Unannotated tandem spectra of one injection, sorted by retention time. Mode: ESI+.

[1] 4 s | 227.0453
strong (>30%): 84.9598 144.9921 163.0027
medium (5-30%): 98.9865 101.9862 111.0917 113.9638 116.9970 163.9403 181.0132

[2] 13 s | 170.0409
strong (>30%): 128.0192
medium (5-30%): 100.0243 110.0087 119.0300 129.0208 130.0166 146.0298 147.0246 148.0266 151.0352

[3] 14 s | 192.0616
strong (>30%): 128.0190
medium (5-30%): 82.0138 100.0242 110.0085 129.0201 146.0296 151.0350
weak (<5%): 86.9926 105.0031 111.0093

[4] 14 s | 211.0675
strong (>30%): 147.0248
medium (5-30%): 119.0300 129.0142 148.0257 165.0354 170.0408
weak (<5%): 101.0195 130.0153 137.0405 166.0363

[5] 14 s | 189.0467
strong (>30%): 147.0249
medium (5-30%): 101.0195 119.0301 129.0143 137.0406 148.0259 149.0222 165.0356 170.0409
weak (<5%): 166.0365

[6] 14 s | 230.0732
strong (>30%): 147.0250 189.0468
medium (5-30%): 119.0301 129.0144 148.0260 161.0520 165.0357 170.0411 179.0624 190.0478

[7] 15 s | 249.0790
strong (>30%): 147.0251 161.0520 189.0468 208.0238 226.0344
medium (5-30%): 129.0143 148.0260 165.0357 184.0125 190.0478

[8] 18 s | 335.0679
strong (>30%): 159.0615 161.0406 187.0563 189.0355 203.0511 231.0461 275.0356 293.0459
medium (5-30%): 119.0301 177.0720

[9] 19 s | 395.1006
strong (>30%): 187.0564 231.0462 275.0356 293.0460
medium (5-30%): 159.0616 161.0409 189.0355 203.0512 276.0370 316.0624

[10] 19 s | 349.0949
strong (>30%): 175.0564 229.0304 247.0409
medium (5-30%): 185.0410 201.0358 203.0516 219.0465 248.0425 270.0567 289.0620

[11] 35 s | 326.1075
strong (>30%): 194.0671
medium (5-30%): 148.0615 149.0600 151.0365 162.0549 178.0313 185.0804 195.0703 326.1077
weak (<5%): 121.0648

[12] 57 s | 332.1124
strong (>30%): 148.0039 332.1126
medium (5-30%): 61.0401 141.0111 169.0073 201.0326 201.1231 207.0995 215.1390 271.1284

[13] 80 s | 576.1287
strong (>30%): 192.0332 210.0437 236.0229 254.0333 327.1013 397.0706 415.0813
medium (5-30%): 228.0549 398.0740 438.0969

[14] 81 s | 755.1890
strong (>30%): 210.0436 236.0228 254.0336 397.0708 415.0809
medium (5-30%): 192.0332 327.1013 398.0732 416.0861 438.0981

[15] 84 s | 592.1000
strong (>30%): 118.0651 325.0631
medium (5-30%): 105.0338 208.0052 326.0660 328.0481 343.0734 413.0417
weak (<5%): 340.0491 341.0597

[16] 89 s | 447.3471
strong (>30%): 268.0587
medium (5-30%): 90.0551 105.0336 162.0551 180.0656 190.0501 208.0608
weak (<5%): 144.0816 217.0974 269.0630

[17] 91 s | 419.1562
strong (>30%): 105.0336 180.0656
medium (5-30%): 61.0401 106.0365 181.0694 182.0814 217.0383
weak (<5%): 140.0704 162.0552 239.0884

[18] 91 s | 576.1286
strong (>30%): 210.0437 236.0226 254.0336 397.0697
medium (5-30%): 192.0335 277.0478 327.1021 398.0749 415.0821 438.0977

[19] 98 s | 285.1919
strong (>30%): 164.0706 244.0273
medium (5-30%): 126.0219 134.0270 163.0628 165.0742 245.0305 285.1916
weak (<5%): 176.0376 224.0943

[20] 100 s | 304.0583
strong (>30%): 164.0706
medium (5-30%): 61.0401 165.0743 184.0368 244.0272
weak (<5%): 83.0604 95.0854 162.0550 163.0593 245.0308

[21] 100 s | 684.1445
strong (>30%): 184.0369 347.0656
medium (5-30%): 162.0551 185.0403 338.0867 360.0698 361.0750
weak (<5%): 163.8453 232.0572 272.0199

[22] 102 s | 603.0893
strong (>30%): 184.0368 360.0688
medium (5-30%): 162.0549 185.0397 216.0636 338.0862 361.0712
weak (<5%): 163.0582 225.0628 339.0910

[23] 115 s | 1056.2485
strong (>30%): 290.0342 308.0431 336.0390 541.1118
medium (5-30%): 238.0384 331.0602 340.1033 359.0556 559.1224 582.1437

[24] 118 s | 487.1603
strong (>30%): 209.0787 301.0717
medium (5-30%): 301.2111 302.0731
weak (<5%): 185.1003

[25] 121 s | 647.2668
strong (>30%): 243.0879 378.1530
medium (5-30%): 244.0939 311.1454 379.1585
weak (<5%): 89.9399 298.7622 327.1455 460.2258 527.9664

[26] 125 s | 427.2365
strong (>30%): 225.1097 251.1616
medium (5-30%): 226.1127 251.1244
weak (<5%): 121.0641 199.0208 213.1215 250.1497 252.1647 330.8718

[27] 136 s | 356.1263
strong (>30%): 122.0271 164.0376
medium (5-30%): 132.0112 148.0395 181.1207
weak (<5%): 61.0400 130.0501 146.0272 165.0414 180.1021

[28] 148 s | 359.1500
strong (>30%): 275.1261 341.1394 359.1508
medium (5-30%): 139.0728 177.0519 211.0652 255.0531 293.1354 319.1485 342.1408

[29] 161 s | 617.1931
strong (>30%): 245.0698 263.0804 268.0855 415.1637
medium (5-30%): 123.0806 211.0943 227.0599 246.0719 286.0969 416.1659

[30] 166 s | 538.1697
strong (>30%): 256.0640 284.0948 302.1049
medium (5-30%): 184.9897 214.0177 242.0483 285.0988 303.1085 457.0807
weak (<5%): 149.0351

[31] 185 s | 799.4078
strong (>30%): 235.1668 411.1987
medium (5-30%): 199.0210 236.1702 412.2018
weak (<5%): 177.1639 179.1795 276.1929

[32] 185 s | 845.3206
strong (>30%): 235.1667 411.1978 457.1110
medium (5-30%): 86.0967 199.0213 236.1703 281.0784 458.1161 652.6519
weak (<5%): 70.8781

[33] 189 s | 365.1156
strong (>30%): 324.0872
medium (5-30%): 99.0438 256.0631 325.0908
weak (<5%): 61.0401 122.0274 149.0344 164.0373 324.0487 365.1140

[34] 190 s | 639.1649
strong (>30%): 338.0665
medium (5-30%): 323.1824 324.0886 339.0698 356.1140
weak (<5%): 91.9267 105.0148 164.0371 325.1476 325.1976

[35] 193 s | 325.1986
strong (>30%): 325.1978
weak (<5%): 81.0698 93.0697 95.0853 131.1528 135.0804 157.1019 177.0909 261.1437 289.1745

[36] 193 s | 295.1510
strong (>30%): 295.1508
medium (5-30%): 83.0604 276.1601
weak (<5%): 69.0702 137.0967 203.8297 231.1367 253.7233 259.1321 278.1441

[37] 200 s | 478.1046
strong (>30%): 437.0786
medium (5-30%): 438.0818 478.1058
weak (<5%): 61.0400 165.0712 278.1053 455.0891

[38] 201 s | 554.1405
strong (>30%): 467.0826 490.0984
medium (5-30%): 431.0616 449.0691 468.0859 472.0884 485.0942 491.1045 513.1164 514.1199

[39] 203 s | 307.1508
strong (>30%): 307.1506
medium (5-30%): 61.0400 91.9261 293.1527
weak (<5%): 95.0854

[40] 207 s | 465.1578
strong (>30%): 105.0336 233.0568 240.0654 272.0919 421.1727
medium (5-30%): 211.0759 212.0786 241.0695 333.1551 422.1784

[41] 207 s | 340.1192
strong (>30%): 184.0037 296.1277 340.1190
medium (5-30%): 139.0374 158.1403 158.1973 180.1265 240.1341 277.1414 297.1321

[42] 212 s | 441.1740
strong (>30%): 264.1013 265.1406
medium (5-30%): 58.9746 59.0496 125.9091 131.0349 188.1744 243.2782 265.1070 266.1441

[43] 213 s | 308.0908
strong (>30%): 250.1046 267.1311 290.0805
medium (5-30%): 61.0401 223.1411 262.0869 268.1343 291.0840 291.1309 308.0909

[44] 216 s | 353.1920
strong (>30%): 353.1935
medium (5-30%): 61.0400 93.9791 275.1816 311.1457

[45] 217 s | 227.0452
strong (>30%): 84.9598 144.9921 163.0026 186.0186 186.9560
medium (5-30%): 98.9866 116.9971 128.9503 163.9400 181.9509

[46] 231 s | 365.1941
strong (>30%): 365.1928
medium (5-30%): 61.0400 143.8744 165.8768 227.9502 285.0776 301.9309 325.1466
weak (<5%): 71.0114

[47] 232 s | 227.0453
strong (>30%): 84.9598 144.9919 163.0025 186.0184 186.9561
medium (5-30%): 98.9865 116.9973 128.9507 163.9402 181.9506

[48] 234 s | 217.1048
strong (>30%): 217.1048
medium (5-30%): 135.0031 158.1541
weak (<5%): 61.0400 149.0146 153.0581 176.0128 179.9235

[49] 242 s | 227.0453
strong (>30%): 84.9597 144.9919 163.0027 186.0185
medium (5-30%): 98.9866 116.9971 125.9861 163.9403 184.9861 186.9563

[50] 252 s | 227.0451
strong (>30%): 84.9598 144.9920 163.0027 186.0185
medium (5-30%): 98.9865 116.9968 125.9863 163.9403 186.9564 227.0456

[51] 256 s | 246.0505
strong (>30%): 84.9597 124.0869 144.9918 163.0026 186.0185
medium (5-30%): 116.9972 177.9671 203.9915 205.0243 218.9947

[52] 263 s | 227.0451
strong (>30%): 84.9598 144.9920 163.0027 186.0186
medium (5-30%): 98.9865 116.9971 125.9862 163.9400 184.9858 186.9561

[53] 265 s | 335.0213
strong (>30%): 255.0649
medium (5-30%): 90.9765 178.1953 204.2076 256.0689 277.1761 335.0213
weak (<5%): 61.8932

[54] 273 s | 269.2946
strong (>30%): 269.2946
medium (5-30%): 186.0181 228.2321
weak (<5%): 53.0033 63.9022 84.9596 90.9766 163.0028 196.9568 229.2344

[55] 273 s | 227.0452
strong (>30%): 84.9598 144.9920 163.0026 186.0185
medium (5-30%): 98.9866 116.9972 125.9860 184.9854 186.9560 227.0451

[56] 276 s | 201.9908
strong (>30%): 61.0401
medium (5-30%): 83.0604 162.0552
weak (<5%): 57.0704 66.0543 76.0398 85.0650 119.9570 121.0722 140.1459

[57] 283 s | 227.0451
strong (>30%): 84.9598 144.9919 163.0025 186.0185
medium (5-30%): 98.9865 125.9863 161.9696 184.9859 186.9560 186.9812

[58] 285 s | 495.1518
strong (>30%): 437.1940 495.1533
medium (5-30%): 56.9755 69.0173 83.0604 161.0018 294.0583 341.6640 438.1994 453.1865

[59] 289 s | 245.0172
strong (>30%): 136.9855 144.9919 160.0018 163.0027 180.9752 186.0184 203.9914
medium (5-30%): 61.0400 84.9598 205.0243

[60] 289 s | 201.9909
strong (>30%): 61.0401
medium (5-30%): 83.0605 162.0548
weak (<5%): 57.0704 76.0394 83.0215 85.0649 119.9565 160.9839 178.9897

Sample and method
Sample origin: Rattus norvegicus
Acquired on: Q Exactive
Preparation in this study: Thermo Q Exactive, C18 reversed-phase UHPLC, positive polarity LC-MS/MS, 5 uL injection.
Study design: Rat plasma and urine were profiled by untargeted LC-MS/MS to study gut microbiome metabolites that are cleared by renal organic anion transporters. The runs include plasma and urine samples from rats, blanks, standard mixes, resuspension solvent and wash runs.
Method: C18 RP-UHPLC, Q Exactive, positive mode
Material: urine
Keywords: Urine, Plasma, metabolomics
